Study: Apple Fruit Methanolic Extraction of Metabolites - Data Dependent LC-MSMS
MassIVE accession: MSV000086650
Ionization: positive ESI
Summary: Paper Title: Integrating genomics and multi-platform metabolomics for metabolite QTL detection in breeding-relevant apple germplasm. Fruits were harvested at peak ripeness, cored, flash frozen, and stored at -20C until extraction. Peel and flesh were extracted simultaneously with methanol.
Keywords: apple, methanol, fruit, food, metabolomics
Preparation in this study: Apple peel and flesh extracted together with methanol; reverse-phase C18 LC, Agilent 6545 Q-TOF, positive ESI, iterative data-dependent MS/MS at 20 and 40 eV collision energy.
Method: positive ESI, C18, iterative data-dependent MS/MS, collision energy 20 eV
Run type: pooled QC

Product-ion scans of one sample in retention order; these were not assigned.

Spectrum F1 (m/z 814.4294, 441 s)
Tall	437.2167, 438.2194, 610.3267, 625.3222, 626.3214, 814.4271
Medium	393.2240, 580.3197, 581.3267, 609.3247

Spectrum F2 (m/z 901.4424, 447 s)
Tall	479.2287, 563.3206, 901.4441
Medium	393.2241, 437.2155, 465.2475, 581.3281, 593.3246, 609.3228, 625.3141

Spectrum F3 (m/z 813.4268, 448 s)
Tall	437.2153, 609.3241, 625.3190, 813.4237
Medium	393.2256, 496.2287, 509.2336, 579.3107, 651.3306, 697.3406

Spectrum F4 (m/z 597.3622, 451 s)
Tall	267.1207, 326.1350, 439.2316, 455.2264
Medium	138.0283, 198.0493, 211.0937, 339.1414, 409.1856, 409.2202

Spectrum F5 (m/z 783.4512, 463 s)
Tall	523.2886, 551.2834, 567.2780, 625.3202, 783.4481
Medium	393.2263, 453.2046, 512.2227, 641.3128, 663.4081

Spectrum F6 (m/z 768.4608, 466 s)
Tall	437.2158, 438.2178, 609.3260, 610.3286, 626.3235, 722.4513, 768.4591
Medium	497.2328, 522.3127, 581.3273

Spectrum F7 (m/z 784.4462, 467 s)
Tall	410.2023, 453.1877, 597.3016, 626.3050, 642.2957, 784.4400
Medium	409.2034, 512.2011, 568.2810, 596.2963

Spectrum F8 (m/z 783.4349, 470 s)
Tall	384.1191, 409.2005, 453.1882, 512.2014, 537.2816, 596.2957, 625.3012, 641.2915, 737.4315, 783.4341

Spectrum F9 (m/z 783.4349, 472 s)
Tall	384.1177, 409.2004, 453.1914, 512.2024, 537.2820, 567.2773, 596.3026, 625.3010, 641.2980, 783.4299

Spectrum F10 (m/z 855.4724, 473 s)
Tall	393.2248, 563.3203, 609.3270, 855.4739
Medium	309.1310, 368.1451, 421.2211, 437.2178, 479.2244, 625.3207

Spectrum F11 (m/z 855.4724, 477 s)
Tall	437.2154, 563.3177, 609.3253, 697.3402, 855.4711
Medium	309.1316, 393.2246, 479.2248, 581.3298, 625.3220

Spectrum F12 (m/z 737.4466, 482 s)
Tall	438.2226, 522.3173, 551.3177, 579.3144, 595.3086, 691.4419, 737.4546
Medium	335.2195, 407.2034, 550.3101

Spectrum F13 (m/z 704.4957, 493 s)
Tall	227.1282, 483.3690
Medium	113.0961, 125.0942, 171.1027, 239.2355, 357.1886, 425.3268, 484.3724, 595.4178

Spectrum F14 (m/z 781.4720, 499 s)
Tall	677.4606, 693.4545, 781.4736
Medium	211.0946, 393.2272, 505.3489, 564.3652, 647.4478, 649.4614, 694.4605

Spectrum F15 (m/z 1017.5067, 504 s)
Tall	1017.5051
Medium	281.1152, 325.1053, 397.1261, 409.2001, 439.1747, 468.2115, 579.2947, 597.3113, 625.2984

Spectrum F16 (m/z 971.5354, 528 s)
Tall	971.5353
Medium	256.0371, 281.1160, 325.1057, 409.1988, 453.1912, 495.1998, 541.2053, 579.2939, 625.3004

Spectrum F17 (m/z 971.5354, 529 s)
Tall	325.1026, 340.1273, 409.1989, 971.5293
Medium	102.1274, 384.1165, 468.2094, 495.1959, 579.2844, 625.2961

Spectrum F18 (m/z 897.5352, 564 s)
Tall	897.5326
Medium	256.0345, 409.1984, 477.3336, 521.3233, 580.3355, 593.3448, 664.4290, 693.4330, 709.4260

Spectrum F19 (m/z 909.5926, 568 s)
Tall	181.0483, 265.1411, 309.1299, 393.2229, 437.2151, 465.2453, 479.2241, 563.3209, 609.3247, 909.5887
